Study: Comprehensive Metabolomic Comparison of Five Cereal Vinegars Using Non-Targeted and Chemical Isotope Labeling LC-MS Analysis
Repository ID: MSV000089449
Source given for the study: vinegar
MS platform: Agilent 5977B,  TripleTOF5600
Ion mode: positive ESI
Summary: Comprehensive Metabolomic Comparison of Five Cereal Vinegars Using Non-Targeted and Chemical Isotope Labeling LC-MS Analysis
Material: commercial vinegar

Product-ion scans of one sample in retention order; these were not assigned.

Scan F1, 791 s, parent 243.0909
(55.9383,1606)|(56.9657,540)|(91.0558,683)|(117.0042,3098)|(140.0475,7627)|(154.0731,2666)|(160.9825,2725)|(160.9931,3179)|(182.0787,8213)|(195.0858,10000)|(243.0907,5024)

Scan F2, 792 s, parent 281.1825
(73.0492,497)|(149.0305,9580)|(150.0247,3916)|(151.0264,10000)|(205.0095,1664)|(248.9910,1835)|(265.0186,1892)

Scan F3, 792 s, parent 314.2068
(70.0669,6392)|(86.0968,3633)|(143.1146,638)|(143.1268,426)|(144.1008,10000)|(191.0453,3936)|(209.0504,2058)|(227.0551,1609)|(273.0414,2939)

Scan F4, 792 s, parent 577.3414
(70.0689,2949)|(157.1328,327)|(185.1211,355)|(229.1514,790)|(279.1286,10000)|(280.1254,1967)|(280.1512,2622)|(298.2125,901)|(322.0953,1874)|(393.2288,2070)

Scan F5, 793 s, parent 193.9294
(51.0253,547)|(77.0381,4878)|(79.0596,1704)|(107.0503,8921)|(134.8953,3096)|(135.0414,10000)

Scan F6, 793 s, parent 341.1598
(91.0565,1232)|(110.0665,2031)|(152.0498,2387)|(152.0604,2785)|(156.0772,2419)|(158.0985,812)|(167.0667,4171)|(167.0752,834)|(168.0573,1673)|(168.0772,10000)|(168.0885,6275)|(182.0735,3483)|(229.0373,5862)|(281.8623,3251)|(324.1338,3486)

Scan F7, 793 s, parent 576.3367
(70.0625,392)|(70.0684,523)|(157.1338,392)|(279.1319,10000)|(392.2011,309)

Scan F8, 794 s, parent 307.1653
(70.0672,449)|(120.0802,10000)|(162.0840,684)|(307.1608,5645)

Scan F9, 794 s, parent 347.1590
(120.0785,477)|(126.0918,2935)|(132.0795,2002)|(148.9938,532)|(154.0829,10000)|(221.0318,3237)|(286.9746,738)|(301.1476,3401)

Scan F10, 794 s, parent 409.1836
(55.9383,161)|(158.0976,540)|(255.1471,343)|(317.1805,765)|(409.1867,10000)

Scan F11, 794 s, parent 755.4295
(70.0684,179)|(169.0898,278)|(244.1271,2341)|(399.2238,1710)|(512.2874,1937)|(512.3146,1454)|(755.4224,10000)

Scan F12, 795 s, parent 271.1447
(57.0751,478)|(141.9617,377)|(142.0694,377)|(146.0579,765)|(154.0624,3337)|(155.0701,1182)|(169.0623,1131)|(181.0629,1064)|(181.0814,1064)|(182.0844,10000)|(183.0914,3210)|(199.0421,446)|(224.9193,712)|(225.1399,7573)|(252.9056,1006)

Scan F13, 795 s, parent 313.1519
(149.0282,2679)|(160.9845,2784)|(222.0894,3270)|(230.8926,10000)

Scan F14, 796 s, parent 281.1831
(84.9595,1114)|(122.0280,2672)|(148.9086,2950)|(150.0316,10000)|(151.0277,8542)|(190.9957,1671)|(205.0167,2596)|(207.0332,1740)|(265.0244,2952)

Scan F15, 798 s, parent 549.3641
(70.0659,1663)|(120.0826,1935)|(142.0846,1052)|(144.0996,10000)|(259.1995,1421)|(291.1638,7246)|(291.1817,3672)

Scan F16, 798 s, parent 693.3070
(199.0725,5285)|(217.0798,9189)|(253.1190,10000)|(286.0969,2262)|(304.1104,5950)|(312.1425,1773)|(312.1593,4254)|(370.1636,1930)|(423.1731,4232)|(441.1776,6531)|(441.2078,2107)|(469.1828,2898)|(492.1923,2968)|(510.2212,2266)|(528.2412,7149)|(675.2750,9561)|(675.3282,4346)|(693.3135,6254)

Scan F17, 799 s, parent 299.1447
(73.0505,262)|(98.9780,913)|(181.0083,1235)|(192.9786,850)|(205.0086,3506)|(205.0197,438)|(209.0209,1327)|(250.9850,6304)|(251.0050,1454)|(267.0168,10000)|(283.0367,5405)|(283.0483,2832)|(299.1431,3176)

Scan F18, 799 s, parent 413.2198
(70.0697,1674)|(144.0867,5600)|(154.0635,7448)|(203.1438,950)|(225.1178,10000)|(301.1425,8097)|(395.1847,5300)|(413.2210,6099)

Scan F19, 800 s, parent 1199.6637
(1074.1639,358)|(1199.6797,10000)

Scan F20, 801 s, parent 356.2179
(56.0545,216)|(69.0716,955)|(84.0465,3984)|(86.0980,9800)|(101.0789,244)|(129.0659,3328)|(132.1020,4229)|(141.0710,206)|(169.1311,526)|(169.1467,226)|(197.1281,10000)|(225.1261,1301)|(245.1847,543)|(266.9900,283)

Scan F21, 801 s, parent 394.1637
(121.9843,618)|(225.1336,1680)|(350.1729,1047)|(353.1754,1577)|(394.1675,10000)

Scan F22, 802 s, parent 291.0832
(70.0665,7671)|(77.0371,1135)|(86.0992,914)|(93.0700,356)|(95.0347,360)|(102.0466,373)|(103.0545,3730)|(120.0824,9458)|(144.1002,10000)|(156.8847,463)|(178.0018,822)

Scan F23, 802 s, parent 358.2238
(69.0746,1112)|(86.0980,6582)|(114.0943,476)|(197.1259,313)|(199.1839,10000)|(227.1655,672)|(227.1823,896)|(245.1864,1164)|(341.0828,823)|(341.1007,1647)|(341.1080,1235)

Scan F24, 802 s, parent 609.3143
(70.0642,2293)|(235.1374,8405)|(261.0371,2213)|(263.1363,10000)

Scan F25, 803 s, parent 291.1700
(70.0672,5244)|(77.0418,2181)|(93.0737,881)|(103.0549,412)|(116.0694,492)|(120.0815,5483)|(130.0502,463)|(144.1014,10000)|(177.9993,406)

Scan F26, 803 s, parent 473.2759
(70.0672,4229)|(86.0987,571)|(126.0556,421)|(167.1190,220)|(183.1507,2708)|(211.1440,2734)|(217.1286,327)|(263.1387,10000)|(308.1940,364)|(360.1898,9639)|(473.2717,8008)

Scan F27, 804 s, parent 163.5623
(55.9430,2020)|(57.0714,1836)|(63.0253,7720)|(77.0444,4028)|(81.9613,7090)|(89.0400,5605)|(91.0536,10000)|(102.0467,1637)|(103.0521,3015)|(103.0615,3289)|(128.0678,1833)|(130.0647,3696)|(131.0500,2473)|(145.0322,5205)|(150.0204,1985)|(159.0148,4087)|(159.0225,2043)|(161.0014,2742)

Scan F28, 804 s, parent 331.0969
(67.9802,322)|(98.9891,518)|(150.9785,3142)|(151.9891,321)|(242.0322,1216)|(242.0871,203)|(285.0898,10000)|(331.0969,356)

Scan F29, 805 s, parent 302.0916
(85.0017,1558)|(140.0426,10000)|(156.0697,2111)|(216.0467,7453)|(217.0383,9957)

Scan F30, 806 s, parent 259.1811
(72.0837,354)|(127.8594,393)|(132.9707,521)|(156.0652,651)|(160.1277,528)|(168.0626,360)|(169.0754,361)|(171.0920,1537)|(182.0900,563)|(183.0864,564)|(187.0854,570)|(188.0953,1477)|(189.1009,1672)|(201.0980,1774)|(202.1053,1038)|(202.1188,494)|(215.1134,1121)|(259.1786,10000)

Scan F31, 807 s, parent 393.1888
(136.0735,3172)|(136.0804,9519)|(150.0220,10000)|(151.0283,5014)|(307.1293,9533)

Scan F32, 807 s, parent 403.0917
(296.0702,189)|(313.1030,1648)|(385.0764,1505)|(385.0991,1613)|(403.0927,10000)

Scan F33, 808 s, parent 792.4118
(332.0747,648)|(350.1505,997)|(350.1844,2991)|(615.1432,1982)|(792.4124,10000)

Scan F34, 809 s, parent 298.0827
(74.0440,524)|(191.0092,561)|(192.0033,2810)|(206.0119,291)|(208.0283,878)|(249.9894,3528)|(266.0101,2316)|(266.0281,5933)|(268.0032,332)|(282.0480,10000)

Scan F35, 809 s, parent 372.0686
(73.0499,3809)|(74.0515,1422)|(133.0178,1906)|(152.0557,815)|(207.0249,1332)|(222.9461,987)|(248.9887,1564)|(249.9883,2612)|(250.9729,2722)|(251.9696,6377)|(266.0280,1078)|(266.9880,1727)|(267.0008,3337)|(267.9984,10000)|(282.0525,2664)|(286.0023,1118)|(356.0656,3740)|(356.0826,2852)

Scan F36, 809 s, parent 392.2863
(57.0738,742)|(71.0879,1158)|(120.0853,860)|(121.0275,864)|(122.0372,434)|(149.0239,10000)|(150.0251,6455)|(167.0328,1776)|(329.1980,3206)

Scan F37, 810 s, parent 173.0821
(55.9388,1176)|(62.9829,1498)|(65.0374,254)|(69.0496,522)|(70.0518,263)|(71.0606,265)|(72.9358,269)|(84.9610,1159)|(88.0206,2360)|(90.9042,10000)|(131.9297,3792)|(173.0806,1241)

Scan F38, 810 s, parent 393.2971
(120.0807,3566)|(149.0208,5958)|(150.0282,3986)|(151.0290,10000)|(185.1124,8856)

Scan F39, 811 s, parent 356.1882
(69.0731,480)|(70.0667,1813)|(72.0856,1226)|(73.0461,987)|(86.0975,2142)|(144.1020,10000)|(185.1795,786)|(266.0797,471)

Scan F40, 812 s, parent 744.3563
(70.0660,511)|(120.0822,1116)|(212.1026,297)|(240.0938,3630)|(245.0966,1434)|(245.1153,8086)|(387.1671,10000)|(472.2548,443)|(500.2561,3416)|(726.1962,549)|(744.3671,3889)

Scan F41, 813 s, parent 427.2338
(70.0610,488)|(70.0703,2319)|(143.0794,349)|(158.0951,2200)|(158.1117,733)|(167.0707,1885)|(168.0800,4915)|(170.0591,3423)|(179.1295,1171)|(185.1109,4563)|(196.0742,7144)|(215.1383,3420)|(225.1208,10000)|(253.1080,2319)|(253.1229,2783)|(270.1526,1917)|(289.0832,992)|(427.2343,6025)

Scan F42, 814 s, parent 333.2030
(56.0513,588)|(69.0729,1525)|(74.0616,3140)|(84.0434,1201)|(86.0974,4375)|(98.9799,1042)|(130.0845,2988)|(148.1011,2869)|(158.1170,10000)|(186.1173,536)|(213.0841,382)|(243.1729,1635)|(315.1987,2325)

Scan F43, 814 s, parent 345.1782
(70.0656,1885)|(71.0731,759)|(120.0834,2344)|(155.0486,280)|(203.1032,1925)|(291.1985,1537)|(327.0363,407)|(345.1828,10000)

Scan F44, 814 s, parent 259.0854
(55.0556,1517)|(56.9673,1544)|(69.0701,1276)|(72.9358,437)|(82.9807,2329)|(104.9973,1572)|(119.0190,2231)|(132.9750,2358)|(147.0477,3721)|(164.9640,1970)|(171.8572,2012)|(173.9979,1349)|(195.0665,10000)|(213.0773,7090)|(259.0843,2469)

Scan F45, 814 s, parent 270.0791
(55.9354,2703)|(56.9429,1169)|(67.0550,2255)|(70.9577,1740)|(72.9371,2646)|(84.9658,1270)|(94.9601,1342)|(128.9652,1172)|(136.9932,806)|(139.0208,2029)|(150.9829,1268)|(165.0341,8623)|(209.0204,995)|(209.0307,2488)|(211.0390,10000)|(211.0659,1500)|(224.1229,2061)|(229.0560,5728)

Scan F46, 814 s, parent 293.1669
(91.0574,2400)|(98.9757,271)|(110.9803,431)|(145.0748,493)|(156.0748,1703)|(169.0777,354)|(182.0767,552)|(189.1053,562)|(201.0988,4431)|(202.1086,2325)|(293.1656,10000)

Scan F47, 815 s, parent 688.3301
(70.0666,1432)|(120.0803,3237)|(197.1319,1943)|(203.1030,10000)|(217.0956,1982)|(262.1148,4402)|(283.0938,2544)|(317.1417,1624)|(372.1877,1433)|(441.2165,3257)|(458.2485,1445)|(486.2396,5713)|(583.2967,1957)|(625.3141,1520)|(670.3466,2448)|(671.3007,7480)|(671.3348,2188)|(688.3384,7227)

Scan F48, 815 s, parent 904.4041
(322.1165,1162)|(383.1639,1903)|(419.1574,6190)|(419.1947,2653)|(441.2035,2041)|(458.2371,6240)|(486.2278,10000)|(533.2253,3990)|(583.2854,1565)|(663.2354,2225)|(753.3014,2666)|(753.3379,1778)|(753.3716,2963)|(771.3563,2998)|(868.3762,4772)|(886.3787,5145)|(887.3433,2574)|(904.4106,6788)

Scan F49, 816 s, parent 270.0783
(55.0611,2318)|(55.9376,738)|(56.9418,1117)|(72.9402,3230)|(82.9584,4045)|(82.9643,599)|(93.0685,1270)|(100.9694,661)|(110.9898,1385)|(112.9716,2097)|(120.9714,2532)|(137.0030,770)|(165.0328,4226)|(182.9984,890)|(183.0729,4006)|(211.0397,10000)|(229.0463,2489)|(252.1247,2089)

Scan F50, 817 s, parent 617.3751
(212.1251,4268)|(229.1585,555)|(230.1360,5000)|(277.1812,6709)|(307.1899,1926)|(307.2081,5459)|(325.2018,5283)|(335.1778,2683)|(343.2156,679)|(353.1829,688)|(353.2188,2754)|(371.2169,2118)|(448.2705,5815)|(563.3372,10000)|(599.3735,4036)

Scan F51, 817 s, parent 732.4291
(70.0669,133)|(197.1211,742)|(250.1545,669)|(268.1702,952)|(367.2240,811)|(438.2715,1660)|(480.3162,463)|(523.3524,3989)|(551.3342,993)|(551.3732,745)|(732.4325,10000)

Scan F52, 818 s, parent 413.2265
(142.0094,274)|(265.0815,374)|(301.1513,797)|(413.2225,10000)

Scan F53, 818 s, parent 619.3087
(101.0801,1964)|(120.0765,6957)|(229.1533,5912)|(419.1827,10000)|(419.2087,7997)

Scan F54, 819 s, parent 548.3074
(70.0612,309)|(70.0675,309)|(72.0810,574)|(84.0822,451)|(169.0924,320)|(196.0765,688)|(263.1161,399)|(263.1389,10000)

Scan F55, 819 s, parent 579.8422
(73.0654,10000)

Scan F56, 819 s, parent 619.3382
(302.1085,322)|(325.2003,223)|(619.3321,10000)

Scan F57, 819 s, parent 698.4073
(86.0999,491)|(157.1261,345)|(187.1077,2339)|(215.1041,1459)|(283.1721,819)|(300.1635,293)|(300.1915,403)|(300.2071,440)|(312.1858,449)|(328.1819,2744)|(328.1985,1069)|(371.2230,1141)|(399.2212,6465)|(399.2440,634)|(467.2860,366)|(484.3083,466)|(512.3094,10000)|(698.4020,559)

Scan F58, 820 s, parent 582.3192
(438.1098,307)|(582.3192,10000)

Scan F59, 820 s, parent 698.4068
(86.0965,579)|(187.1089,2048)|(215.1019,1912)|(295.1134,487)|(300.1978,687)|(328.1742,768)|(328.1951,1283)|(396.2544,226)|(399.2206,4802)|(413.2607,806)|(484.3258,499)|(494.3064,378)|(512.3067,10000)|(698.4002,4495)

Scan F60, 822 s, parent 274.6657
(84.0772,2468)|(115.0580,963)|(120.0847,1967)|(128.0430,677)|(130.0636,8696)|(140.9137,1420)|(143.0731,10000)|(156.0795,2242)|(158.0941,9556)|(166.0670,1927)|(167.0712,4253)|(167.0829,1160)|(168.0814,3489)|(170.0544,2340)|(171.0340,1956)|(192.9332,1661)|(201.0376,5513)|(231.1412,1365)
